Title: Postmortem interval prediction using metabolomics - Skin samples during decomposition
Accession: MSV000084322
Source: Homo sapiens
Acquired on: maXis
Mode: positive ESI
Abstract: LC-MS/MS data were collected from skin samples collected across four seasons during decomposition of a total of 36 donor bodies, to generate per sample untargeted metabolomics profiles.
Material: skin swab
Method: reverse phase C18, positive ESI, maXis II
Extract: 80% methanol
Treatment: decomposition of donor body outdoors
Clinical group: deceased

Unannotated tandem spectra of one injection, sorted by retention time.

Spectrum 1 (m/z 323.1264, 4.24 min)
data = [
    (107.0649, 18),
    (153.0204, 14),
    (159.0901, 23),
    (175.0752, 19),
    (177.0407, 16),
    (178.0773, 16),
    (206.9974, 16),
    (221.1073, 20),
    (223.1116, 17),
    (230.0682, 25),
    (267.1599, 16),
    (280.1904, 21),
    (281.0478, 19),
    (281.1117, 100),
    (282.1180, 27),
    (284.2577, 14),
    (321.1188, 18),
    (323.1294, 84)
]

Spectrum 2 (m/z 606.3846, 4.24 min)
data = [
    (97.0623, 51),
    (133.0804, 45),
    (168.1034, 43),
    (175.1085, 49),
    (192.9753, 36),
    (233.0998, 54),
    (261.1062, 100),
    (337.0865, 85),
    (338.0970, 39),
    (365.1413, 99),
    (365.1997, 51),
    (366.1513, 54),
    (368.2993, 43),
    (369.2113, 61),
    (508.2985, 36),
    (537.3348, 39),
    (604.0006, 36),
    (604.2356, 37)
]

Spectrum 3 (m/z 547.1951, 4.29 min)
data = [
    (107.0925, 5),
    (115.0916, 5),
    (149.0671, 4),
    (153.0494, 6),
    (198.1227, 5),
    (217.1070, 6),
    (224.1051, 5),
    (226.0722, 9),
    (227.0529, 4),
    (233.0799, 14),
    (297.1921, 5),
    (325.1160, 5),
    (326.1399, 4),
    (337.1043, 100),
    (338.0860, 5),
    (338.1165, 9),
    (351.1746, 4),
    (459.2206, 5)
]

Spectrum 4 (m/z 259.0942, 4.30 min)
data = [
    (75.0394, 1),
    (85.1035, 2),
    (101.0590, 2),
    (134.0781, 2),
    (140.9572, 2),
    (178.1660, 1),
    (189.1278, 2),
    (197.0105, 2),
    (205.1127, 2),
    (224.1796, 1),
    (225.1562, 2),
    (243.1549, 1),
    (257.2495, 2),
    (259.0952, 100)
]

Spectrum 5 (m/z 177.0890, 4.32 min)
data = [
    (176.0988, 20),
    (177.0903, 100)
]

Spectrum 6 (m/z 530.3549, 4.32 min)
data = [
    (89.0540, 26),
    (125.0997, 23),
    (143.1039, 100),
    (166.0874, 24),
    (211.1025, 20),
    (233.0720, 39),
    (247.1639, 20),
    (251.0515, 21),
    (293.1680, 33),
    (319.1554, 24),
    (321.1571, 21),
    (375.1628, 23),
    (495.1409, 20),
    (512.0699, 19),
    (513.3160, 39),
    (514.3242, 40),
    (528.1729, 27),
    (530.3546, 68)
]

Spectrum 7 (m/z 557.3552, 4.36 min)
data = [
    (97.0524, 19),
    (109.0188, 16),
    (143.1042, 100),
    (169.1185, 17),
    (211.1304, 25),
    (213.1485, 17),
    (233.0660, 18),
    (285.0860, 17),
    (317.1454, 17),
    (331.1091, 16),
    (339.1223, 17),
    (519.3137, 18),
    (537.3283, 22),
    (554.3491, 18),
    (555.2849, 20),
    (555.3558, 23),
    (555.3754, 29),
    (557.3561, 26)
]

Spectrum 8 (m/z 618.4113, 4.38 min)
data = [
    (127.0741, 8),
    (133.0852, 10),
    (143.0823, 13),
    (143.1063, 100),
    (177.1135, 9),
    (187.1408, 6),
    (207.1079, 7),
    (233.1240, 7),
    (246.1512, 7),
    (269.1584, 7),
    (271.2222, 7),
    (303.0865, 8),
    (305.1671, 10),
    (327.2027, 7),
    (337.1020, 18),
    (338.1100, 7),
    (601.3696, 25),
    (602.3557, 9)
]

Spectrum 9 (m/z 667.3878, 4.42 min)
data = [
    (83.0401, 17),
    (211.0746, 15),
    (213.0900, 17),
    (213.1144, 17),
    (227.1126, 16),
    (239.1268, 15),
    (245.1369, 30),
    (260.1741, 16),
    (337.0986, 37),
    (338.0886, 43),
    (351.1708, 26),
    (385.0921, 16),
    (409.1927, 16),
    (427.2794, 19),
    (429.1682, 14),
    (446.3060, 15),
    (509.2630, 17),
    (667.3970, 100)
]

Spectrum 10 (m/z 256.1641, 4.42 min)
data = [
    (98.9854, 100),
    (100.1168, 7),
    (116.9555, 5),
    (117.0936, 14),
    (121.0675, 6),
    (137.1355, 5),
    (163.0708, 18),
    (179.0688, 5),
    (219.2091, 7),
    (228.1988, 5),
    (239.0816, 7),
    (239.1418, 24),
    (241.1944, 5)
]

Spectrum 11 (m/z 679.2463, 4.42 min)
data = [
    (337.1049, 40),
    (338.1107, 7),
    (365.0866, 15),
    (365.1347, 100),
    (366.1402, 17)
]

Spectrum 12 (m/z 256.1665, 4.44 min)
data = [
    (97.0980, 13),
    (98.9815, 100),
    (99.0074, 12),
    (100.8602, 6),
    (105.0332, 18),
    (116.9993, 9),
    (163.0503, 24),
    (163.0748, 37),
    (175.1469, 14),
    (197.0304, 10),
    (219.2036, 17),
    (237.2082, 12),
    (239.0706, 13),
    (239.1307, 10),
    (240.1417, 12)
]
